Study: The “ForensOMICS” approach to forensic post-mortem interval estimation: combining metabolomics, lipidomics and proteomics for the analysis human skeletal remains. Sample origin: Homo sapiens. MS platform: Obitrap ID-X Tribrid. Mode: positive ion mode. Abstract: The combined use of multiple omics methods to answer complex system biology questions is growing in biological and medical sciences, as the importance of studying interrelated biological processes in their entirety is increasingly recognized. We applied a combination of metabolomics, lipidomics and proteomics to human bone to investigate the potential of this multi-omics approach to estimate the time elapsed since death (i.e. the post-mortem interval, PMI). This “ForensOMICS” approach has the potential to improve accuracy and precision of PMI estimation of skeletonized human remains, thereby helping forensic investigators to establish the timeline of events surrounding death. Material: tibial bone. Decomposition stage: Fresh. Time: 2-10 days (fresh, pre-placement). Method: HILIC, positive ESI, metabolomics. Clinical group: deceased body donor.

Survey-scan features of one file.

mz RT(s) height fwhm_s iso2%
130.1586 5 1.0e6 5 -
126.0546 31 6.3e5 10 -
126.0546 37 7.2e5 10 -
126.0545 48 7.5e5 10 -
130.1587 55 1.5e6 65 -
126.0546 81 6.4e5 15 -
954.7734 95 5.3e5 5 -
876.7256 96 3.1e5 4 -
663.4526 97 4.2e7 6 11
721.5057 97 2.3e7 3 14
916.7933 97 4.9e6 8 -
708.5104 97 4.8e6 6 12
932.7883 97 4.3e6 8 -
906.7724 97 4.0e6 8 -
792.6692 97 4.0e6 5 27
888.7628 97 3.7e6 7 -
914.7781 97 3.6e6 7 -
766.6533 97 3.5e6 5 14
930.7733 97 3.0e6 5 -
891.7817 97 2.7e6 8 -
904.7575 97 2.7e6 5 -
764.6383 97 2.4e6 5 -
790.6538 97 1.8e6 5 -
862.7467 97 1.3e6 6 -
940.7924 97 1.2e6 8 -
886.7474 97 1.1e6 5 -
912.7624 97 1.1e6 6 -
878.7411 97 1.1e6 5 -
684.2016 97 9.9e5 4 45
881.7579 97 9.0e5 8 -
928.7579 97 8.9e5 5 -
880.7540 97 8.7e5 8 -
948.7855 97 8.6e5 6 -
738.6225 97 8.2e5 6 -
956.7887 97 7.6e5 6 -
902.7422 97 7.1e5 4 -
853.7266 97 6.5e5 6 -
946.7694 97 6.4e5 5 -
938.7761 97 6.3e5 6 -
920.7555 97 6.3e5 4 -
860.7317 97 6.1e5 5 -
934.6380 97 6.0e5 6 22
855.7408 97 5.2e5 8 -
647.4578 97 4.9e5 4 -
958.8033 97 4.6e5 9 -
758.2203 97 4.0e5 4 -
740.6372 97 4.0e5 7 -
759.2213 97 3.8e5 4 -
762.6231 97 3.6e5 5 -
748.5361 97 3.6e5 4 -
966.8038 97 3.5e5 7 -
962.7661 97 3.4e5 5 -
808.6639 97 3.3e5 6 -
806.6490 97 3.2e5 4 -
687.4315 97 3.2e5 4 -
736.6076 97 3.2e5 5 -
944.7533 97 3.1e5 5 -
680.4787 97 4.4e7 5 12
864.7619 97 9.7e5 8 -
367.3358 97 6.1e5 7 -
964.7843 97 3.3e5 5 -
610.1829 98 1.5e6 5 37
890.7776 98 4.4e6 8 -
173.4599 98 2.3e6 3 -
536.1644 98 1.2e6 6 32
942.8074 98 5.7e5 8 -
663.5702 98 5.7e5 7 -
586.4372 98 3.4e5 5 -
173.4591 100 2.0e6 2 -
531.4067 100 5.1e5 6 -
685.4341 100 3.3e5 4 -
126.0545 100 6.8e5 21 -
892.7912 101 2.1e6 8 14
870.7521 101 1.9e6 9 -
844.7367 101 1.7e6 9 -
818.7213 101 1.5e6 8 -
369.3514 101 1.3e6 7 -
610.5236 101 8.7e5 4 -
429.3720 101 5.6e5 5 -
756.6179 101 5.5e5 4 -
909.7901 101 5.2e5 9 -
936.8128 101 3.2e5 9 -
668.5664 101 3.0e5 5 -
872.7678 101 1.4e7 8 -
820.7366 101 3.8e6 7 -
918.8074 101 3.1e6 8 27
922.7788 101 1.1e6 10 -
648.6274 101 1.0e6 5 -
794.7209 101 6.1e5 9 -
566.4978 101 6.0e5 4 -
361.3307 101 5.9e5 6 -
792.7065 101 5.3e5 7 -
447.3828 101 5.2e5 5 -
800.6437 101 5.1e5 4 -
712.5924 101 5.0e5 4 -
624.5397 101 3.5e5 4 -
898.7831 102 9.5e6 7 -
846.7521 102 9.4e6 8 -
924.7975 102 2.2e6 11 -
896.7676 102 2.0e6 9 -
582.4924 102 1.9e6 3 -
173.4612 102 1.8e6 5 -
494.4406 102 1.8e6 4 -
538.4664 102 1.6e6 5 -
626.5187 102 1.4e6 5 -
375.3466 102 1.4e6 5 -
698.5758 102 1.2e6 3 -
654.5505 102 1.1e6 4 -
539.5215 102 1.1e6 5 -
670.5452 102 1.1e6 5 -
520.5076 102 1.0e6 5 -
742.6021 102 1.0e6 3 -
419.3725 102 9.6e5 5 -
860.7674 102 9.0e5 12 -
450.4147 102 8.6e5 5 -
950.8061 102 7.3e5 10 -
433.3880 102 7.1e5 4 -
786.6287 102 6.6e5 4 -
420.4042 102 6.4e5 4 -
392.3732 102 6.4e5 4 -
886.7841 102 6.3e5 9 -
714.5709 102 5.5e5 5 -
946.7013 102 5.3e5 4 -
422.3837 102 5.0e5 6 -
403.3776 102 5.0e5 6 -
834.7528 102 4.8e5 10 -
646.6117 102 4.8e5 3 -
674.4607 102 4.8e5 4 -
650.6418 102 4.8e5 5 -
405.3569 102 4.4e5 4 -
814.6229 102 4.2e5 5 -
100.0903 102 4.0e5 13 -
990.7273 102 3.9e5 4 -
622.6112 102 3.9e5 5 -
770.5965 102 3.5e5 4 -
830.6176 102 3.5e5 4 -
830.6547 102 3.4e5 4 -
698.5402 102 3.4e5 4 -
389.3620 102 3.4e5 2 -
742.5661 102 3.3e5 3 -
874.6470 102 3.3e5 4 -
884.7718 102 3.2e5 9 -
858.6489 102 3.0e5 5 -
536.5031 103 3.0e5 4 -
508.4560 104 2.1e6 6 -
538.5182 104 2.0e6 5 -
267.1712 104 1.9e6 5 -
436.3989 104 1.3e6 4 -
464.4300 104 1.2e6 4 -
510.4351 104 7.4e5 4 -
466.4092 104 7.1e5 5 -
952.8285 104 4.8e5 13 -
858.7550 104 4.2e5 6 -
592.4331 104 4.0e5 7 -
447.4036 104 4.0e5 4 -
391.3416 104 3.6e5 5 -
883.7713 104 3.4e5 11 -
962.6957 104 3.3e5 3 -
485.2889 104 8.5e6 5 6
502.3155 104 7.6e6 5 6
543.3418 104 4.8e6 3 6
596.5083 104 3.7e6 6 -
552.4822 104 3.0e6 6 10
524.4510 104 2.7e6 6 5
480.4250 104 2.4e6 5 -
651.4716 104 1.5e6 5 11
823.7555 104 1.5e6 11 -
338.3409 104 1.4e6 5 -
452.3941 104 7.3e5 5 -
530.3465 104 7.0e5 6 -
408.3681 104 5.8e5 5 -
337.2000 104 5.0e5 4 -
669.4822 104 4.7e5 6 -
211.1087 104 4.4e5 5 -
347.3150 104 4.4e5 6 -
554.4614 104 3.9e5 6 -
228.1951 104 3.5e5 5 -
352.3205 105 3.2e5 6 -
614.9475 105 3.2e5 6 -
157.0491 106 3.5e5 4 -
534.3908 106 3.2e5 6 -
438.3783 107 4.3e6 4 6
568.4770 107 3.7e6 5 6
394.3523 107 2.6e6 5 -
424.3629 107 2.1e6 3 -
333.2992 107 1.6e6 5 -
377.3260 107 1.6e6 5 -
597.5116 107 1.3e6 7 -
380.3369 107 1.2e6 4 -
350.3260 107 1.1e6 6 -
496.4202 107 8.9e5 4 -
363.3100 107 7.9e5 3 -
319.2835 107 7.5e5 5 -
614.4461 107 7.2e5 5 -
291.2523 107 6.9e5 4 -
307.2471 107 6.2e5 4 -
336.3100 107 6.0e5 5 -
305.2680 107 5.4e5 3 -
570.4193 107 4.9e5 6 -
680.9869 107 4.2e5 9 -
151.0960 107 4.1e5 7 -
336.3253 107 4.1e5 7 -
421.3520 107 4.1e5 5 -
644.4568 107 3.8e5 4 -
556.4038 107 3.6e5 4 -
277.1274 107 3.6e5 4 -
452.3579 107 3.1e5 4 -
874.7831 107 3.3e7 12 -
900.7986 107 2.4e7 12 -
848.7673 107 1.3e7 12 -
684.5605 107 7.0e6 4 12
640.5345 107 5.6e6 6 8
612.5031 107 4.8e6 4 7
482.4044 107 4.6e6 4 -
822.7513 107 2.7e6 12 -
468.3887 107 2.1e6 5 -
927.8172 107 9.6e5 13 -
658.4728 107 7.8e5 6 -
328.3201 107 5.8e5 3 -
636.4592 107 5.4e5 3 -
824.7616 107 5.4e5 11 -
496.3837 107 4.2e5 3 -
540.4095 107 4.2e5 4 -
584.4357 107 3.6e5 4 -
820.4973 107 3.1e5 4 -
772.6128 108 1.3e7 5 10
728.5869 108 1.0e7 5 11
700.5555 108 7.3e6 5 11
656.5294 108 5.7e6 5 8
526.4303 108 3.7e6 5 -
888.7987 108 1.4e6 10 -
862.7827 108 1.2e6 11 -
571.4588 108 1.1e6 5 -
852.7901 108 8.9e5 6 -
300.2889 108 7.4e5 5 -
540.4460 108 6.8e5 4 -
716.4356 108 6.0e5 6 -
279.2312 108 4.4e5 11 -
100.3142 108 4.0e5 6 -
908.5496 108 3.9e5 7 -
887.7868 108 3.7e5 12 -
725.0133 108 3.2e5 4 -
512.4147 108 2.1e6 5 -
818.6451 108 1.9e6 5 -
249.2053 108 8.4e5 5 -
584.4719 108 7.3e5 5 -
578.4167 108 4.7e5 6 -
335.2189 108 4.6e5 5 -
702.4984 108 4.1e5 7 -
666.4690 109 3.2e5 4 -
926.8129 110 1.6e6 13 -
890.8132 110 8.9e5 14 -
889.8022 110 7.7e5 11 -
100.3143 110 4.6e5 3 -
836.7670 110 4.5e5 11 -
746.5243 110 3.6e5 6 -
902.8135 110 3.4e7 11 25
876.7976 110 3.3e7 11 20
904.6909 110 2.3e7 6 15
860.6648 110 2.2e7 6 14
816.6388 110 1.7e7 5 -
788.6076 110 1.2e7 6 8
744.5819 110 1.1e7 5 9
850.7810 110 6.4e6 11 -
570.4562 110 4.6e6 5 -
614.4823 110 4.2e6 4 -
395.3628 110 3.8e6 4 -
658.5087 110 3.2e6 5 6
600.4669 110 2.4e6 4 -
556.4406 110 2.4e6 5 -
834.6400 110 1.6e6 6 -
928.8287 110 1.6e6 7 -
930.8439 110 1.5e6 7 -
453.4159 110 1.1e6 4 -
628.4980 110 8.6e5 5 -
760.4614 110 8.6e5 3 -
863.7866 110 8.3e5 13 -
295.2260 110 7.2e5 12 -
716.5496 110 7.2e5 2 -
672.5246 110 7.0e5 5 -
703.5379 110 6.6e5 5 -
475.3637 110 6.0e5 4 -
722.5033 110 5.9e5 2 -
645.4965 110 5.7e5 3 -
819.6473 110 5.6e5 5 -
805.4909 110 5.5e5 4 -
497.3774 110 5.2e5 7 -
672.4094 110 5.1e5 5 -
688.4827 110 5.0e5 2 -
628.4619 110 4.9e5 6 -
760.5759 110 4.8e5 6 -
622.4432 110 4.8e5 2 -
923.6952 110 4.5e5 5 -
790.5487 110 4.4e5 5 -
277.2154 110 4.3e5 11 -
293.1950 110 4.1e5 5 -
937.5698 110 4.1e5 6 -
634.4512 110 4.0e5 4 -
996.6021 110 4.0e5 7 -
576.4091 110 3.7e5 5 -
532.3836 110 3.6e5 6 -
952.5769 110 3.5e5 5 -
620.4362 110 3.3e5 5 -
100.4257 110 3.2e5 11 -
100.5226 110 3.0e5 4 -
460.8468 111 6.3e5 7 -
217.1613 111 3.2e5 4 -
228.1951 112 8.6e5 4 -
916.8283 112 3.0e5 6 -
505.3889 112 3.3e7 5 -
637.4668 112 2.8e7 4 -
659.4800 112 2.7e7 3 -
948.7173 112 2.6e7 4 18
681.4928 112 2.4e7 3 -
992.7436 112 2.2e7 2 19
615.9553 112 1.9e7 4 -
876.6598 112 1.8e7 4 14
703.5059 112 1.6e7 3 -
832.6338 112 1.5e7 6 -
601.4381 112 1.5e7 3 -
920.6856 112 1.3e7 6 14
579.4248 112 1.2e7 4 2
623.4511 112 1.2e7 3 -
483.3758 112 1.2e7 5 -
964.7119 112 8.5e6 7 17
702.5347 112 2.6e6 4 -
173.4584 112 2.4e6 7 -
644.4932 112 1.8e6 4 -
746.5608 112 1.7e6 2 -
688.5191 112 1.6e6 2 -
580.9292 112 1.2e6 2 -
474.8623 112 1.0e6 6 -
848.5132 112 1.0e6 5 -
804.4877 112 1.0e6 2 -
892.5395 112 9.1e5 3 -
482.8599 112 9.0e5 5 -
558.9163 112 8.3e5 4 -
732.5454 112 6.9e5 3 -
612.3729 112 6.8e5 4 -
936.5652 112 5.6e5 8 -
804.6026 112 5.4e5 4 -
656.3989 112 5.0e5 5 -
776.5710 112 4.7e5 6 -
678.4771 112 4.2e5 4 -
344.2259 112 3.7e5 4 -
110.3066 112 3.5e5 6 -
553.7234 112 3.3e5 4 -
892.6546 112 3.1e5 5 -
105.4125 112 3.1e5 5 -
527.4015 113 3.4e7 5 -
725.5192 113 9.7e6 4 -
645.4642 113 8.5e6 4 -
667.4774 113 5.8e6 4 -
469.3600 113 5.7e6 7 -
496.8758 113 1.2e6 7 -
565.3516 113 3.3e5 2 -
705.5124 114 4.5e5 4 -
700.4250 114 4.1e5 7 -
549.4146 115 3.5e7 6 -
491.3732 115 1.1e7 7 -
747.5319 115 5.6e6 5 -
689.4901 115 4.2e6 5 -
173.4607 115 3.0e6 3 -
540.9013 115 1.0e6 3 -
518.8883 115 9.5e5 7 -
504.8733 115 6.0e5 4 -
519.0413 115 4.7e5 2 -
513.3859 115 1.9e7 4 -
769.5447 115 5.6e6 4 -
711.5032 115 3.6e6 5 -
791.5575 115 3.1e6 4 -
734.5197 115 1.6e6 4 -
533.7170 115 1.5e6 5 -
669.4837 115 4.2e5 4 -
562.9139 116 9.2e5 5 -
526.8862 116 6.1e5 9 -
593.4408 117 6.4e7 4 -
571.4276 117 4.6e7 4 -
535.3992 117 2.4e7 5 -
733.5167 117 2.7e6 4 -
755.5293 117 2.4e6 5 -
548.3923 117 1.9e6 5 -
813.5712 117 1.7e6 5 -
577.7427 117 1.6e6 4 -
563.0675 117 1.5e6 5 -
835.5838 117 1.3e6 5 -
539.0486 117 1.1e6 4 -
584.9277 117 1.0e6 3 -
313.2366 117 9.3e5 7 -
857.5969 117 8.4e5 4 -
126.0545 117 6.4e5 13 -
607.4291 117 6.2e5 6 -
744.4519 117 5.8e5 6 -
499.3707 117 4.8e5 3 -
629.4680 117 4.8e5 3 -
521.3261 117 4.6e5 5 -
793.0622 117 4.1e5 4 -
570.9123 117 4.0e5 6 -
519.3752 117 3.7e5 4 -
617.3833 117 3.3e5 3 -
